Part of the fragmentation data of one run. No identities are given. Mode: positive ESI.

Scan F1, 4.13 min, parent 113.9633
m/z	rel. int. (%)
113.9639	100
114.0556	22
114.0887	9

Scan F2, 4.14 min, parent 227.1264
m/z	rel. int. (%)
84.9584	20
85.1013	12
113.0631	12
137.0993	11
155.0225	12
157.9931	11
161.0155	9
161.0689	10
184.9904	14
185.0985	14
186.9827	12
203.9969	17
220.1103	17
227.1274	100

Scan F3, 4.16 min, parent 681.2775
m/z	rel. int. (%)
123.0374	8
198.9439	6
204.0628	6
211.1154	7
271.1411	9
285.1278	9
286.1230	9
287.0197	6
299.1403	100
345.0919	6
411.1496	10
429.1681	41
619.0563	6
681.2863	13

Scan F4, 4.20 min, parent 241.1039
m/z	rel. int. (%)
110.0111	13
122.1083	11
128.9474	9
133.0920	12
157.9968	12
172.9845	8
183.1501	10
185.9863	11
188.0697	10
197.1510	12
202.0362	9
219.0562	10
238.0386	13
241.1058	100

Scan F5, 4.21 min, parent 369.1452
m/z	rel. int. (%)
176.9833	9
202.1147	9
209.0035	9
214.9193	10
219.0971	9
251.1217	10
307.2018	11
323.1990	13
331.0506	9
337.1165	100
338.1169	22
346.9224	9
367.2194	10
369.1407	24

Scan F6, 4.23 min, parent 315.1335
m/z	rel. int. (%)
196.0703	16
210.0920	20
211.1259	21
212.1066	14
226.1060	11
227.1139	43
228.1177	18
239.0874	12
255.1133	100
283.1026	18
287.1445	32
297.1245	17
299.1389	21
315.1361	66

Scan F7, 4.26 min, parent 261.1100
m/z	rel. int. (%)
99.0344	10
105.0674	9
117.9371	10
139.9979	8
143.0771	9
148.0448	11
148.9931	12
183.1339	9
189.9859	6
193.0911	6
200.9443	7
215.0187	11
217.0167	8
261.1086	100

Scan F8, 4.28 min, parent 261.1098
m/z	rel. int. (%)
125.0961	10
132.9619	10
149.0122	11
162.9002	8
164.1505	8
172.1254	6
178.9734	7
217.0510	5
219.0588	9
219.2008	6
223.0396	9
225.0771	6
244.9839	9
261.1119	100

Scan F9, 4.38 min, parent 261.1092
m/z	rel. int. (%)
80.9410	10
88.0756	10
135.9435	6
137.1320	10
149.0961	10
151.0860	12
152.0448	7
154.9415	9
233.0679	11
234.0872	10
243.0517	7
248.9353	7
254.8363	8
261.1097	100

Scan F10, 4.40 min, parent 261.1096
m/z	rel. int. (%)
118.9405	6
131.9323	6
147.9585	6
158.9716	14
163.0026	7
176.9777	5
201.9958	4
219.0316	3
231.0901	7
234.9957	5
239.0639	6
255.0396	7
257.9759	5
261.1118	100

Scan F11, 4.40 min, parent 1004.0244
m/z	rel. int. (%)
364.7010	5
369.1943	6
388.8455	7
390.2127	6
465.1498	6
515.0770	6
628.1815	5
644.0099	5
706.9861	5
711.7805	6
756.0762	5
943.9268	12
943.9943	100
944.9869	21

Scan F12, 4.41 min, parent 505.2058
m/z	rel. int. (%)
159.0804	17
179.0866	16
179.1085	16
183.1643	15
191.1827	21
229.0325	16
263.0757	19
289.1989	16
309.0641	16
329.1721	29
444.9875	15
456.9985	15
469.1556	18
505.2077	100

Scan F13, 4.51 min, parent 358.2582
m/z	rel. int. (%)
81.0704	19
137.1281	12
151.0758	7
151.1132	7
155.1419	18
215.1462	6
251.0478	8
257.0974	6
281.1809	7
300.1621	9
303.1594	7
322.1183	6
356.2930	8
358.2606	100

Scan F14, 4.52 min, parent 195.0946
m/z	rel. int. (%)
127.9570	15
135.0440	100
137.0925	13
138.0620	7
140.9297	17
172.9491	17
172.9817	30
188.0020	21
189.0215	19

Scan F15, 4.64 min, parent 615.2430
m/z	rel. int. (%)
189.0985	12
226.1088	15
238.0797	15
240.1256	13
287.1355	12
297.1196	24
337.2791	11
366.9929	11
462.2015	11
463.2090	25
478.1971	14
582.2486	100
583.2476	38
598.2422	17

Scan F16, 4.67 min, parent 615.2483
m/z	rel. int. (%)
180.1016	23
185.1028	21
240.1257	19
301.1228	33
329.1068	27
331.1664	23
383.1875	22
424.2037	24
427.9770	19
438.2200	29
440.3348	23
536.2440	20
582.2511	100
583.2527	51

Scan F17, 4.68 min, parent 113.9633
m/z	rel. int. (%)
90.9469	22
97.0307	13
113.9621	100

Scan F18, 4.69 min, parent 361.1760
m/z	rel. int. (%)
101.0258	21
138.0537	22
174.0892	34
215.1278	19
231.1167	69
233.1327	31
241.0939	20
291.9011	18
315.1381	45
328.9373	20
343.1728	32
359.1422	32
359.2008	24
361.1781	100

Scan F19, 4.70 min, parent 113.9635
m/z	rel. int. (%)
87.0439	13
101.9122	7
113.9629	100

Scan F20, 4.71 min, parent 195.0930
m/z	rel. int. (%)
107.0857	42
113.9629	63
126.9657	31
135.0467	100
135.0811	54
138.0630	45
152.0793	66
153.9854	54
158.0246	63
164.9478	63
171.0235	37
177.0557	33
179.1091	46
192.0577	46

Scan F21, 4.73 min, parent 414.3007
m/z	rel. int. (%)
76.0397	14
121.0961	14
133.1029	13
158.0796	21
159.1177	14
161.1246	15
172.9780	14
175.1473	18
215.0693	16
332.2215	19
339.2685	16
341.0883	14
370.1653	20
414.3067	100

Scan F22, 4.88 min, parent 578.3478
m/z	rel. int. (%)
104.1071	90
184.0757	100
194.0805	13
200.8615	13
258.1082	11
542.1180	11
542.3286	40
543.3286	19
544.3080	15
558.3062	14
558.3266	21
560.3385	43
560.3763	14
578.3430	11

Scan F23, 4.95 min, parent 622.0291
m/z	rel. int. (%)
125.9910	6
185.9494	3
228.9150	4
245.9371	4
246.9194	5
289.9440	5
290.9268	4
317.1837	3
353.9666	3
455.9877	4
538.2436	4
540.0065	14
558.0150	5
622.0312	100

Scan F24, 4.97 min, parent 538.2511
m/z	rel. int. (%)
170.9410	7
187.1497	7
262.8510	7
286.0116	7
305.1843	9
386.1212	7
448.1784	7
498.4779	11
502.2258	21
503.2358	16
507.5073	14
520.2374	19
521.2360	8
538.2517	100

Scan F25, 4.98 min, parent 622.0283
m/z	rel. int. (%)
164.9620	4
204.9730	5
226.9129	5
229.9205	5
269.9371	6
274.9311	4
331.9538	5
393.9682	5
395.9673	4
475.9932	4
477.9864	7
540.0018	14
558.0071	4
622.0266	100

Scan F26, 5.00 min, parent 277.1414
m/z	rel. int. (%)
81.0709	4
105.0717	3
117.0709	3
125.0226	3
177.1580	3
181.1436	3
194.0205	4
204.9386	3
208.0650	3
211.1478	3
219.1413	5
235.0979	3
237.1017	3
277.1433	100

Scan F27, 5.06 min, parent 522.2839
m/z	rel. int. (%)
148.0043	85
340.1000	12
345.2387	45
346.2466	19
361.2536	23
379.2654	19
397.2704	51
486.2607	100
487.2689	27
502.2380	17
504.2787	49
505.2760	16
507.4898	18
522.2799	91

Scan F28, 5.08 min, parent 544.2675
m/z	rel. int. (%)
87.0441	3
130.0644	3
331.9110	3
466.3220	3
498.4892	5
507.4983	6
507.9922	4
509.0000	2
523.7693	3
524.2486	3
525.1011	3
526.2529	5
541.2885	4
544.2648	100

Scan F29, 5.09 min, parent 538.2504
m/z	rel. int. (%)
131.0863	11
165.1008	9
184.0758	93
205.9787	9
225.9676	9
498.4793	11
502.2329	42
503.2340	14
508.0102	10
518.3236	31
519.3180	12
520.2415	20
521.2303	9
538.2526	100

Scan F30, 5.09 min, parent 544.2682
m/z	rel. int. (%)
161.0829	5
162.1099	4
299.0540	5
324.1082	5
360.9290	5
375.4478	6
442.4458	5
454.9243	10
466.3259	9
467.3212	6
498.4938	19
500.4851	5
507.4986	21
544.2712	100

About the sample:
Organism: Homo sapiens
Mass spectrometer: maXis 4G
Preparation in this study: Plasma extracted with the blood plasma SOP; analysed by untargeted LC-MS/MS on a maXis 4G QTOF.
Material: blood plasma
Clinical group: liver cirrhosis
Title: Nobel twin study blood plasma
Repository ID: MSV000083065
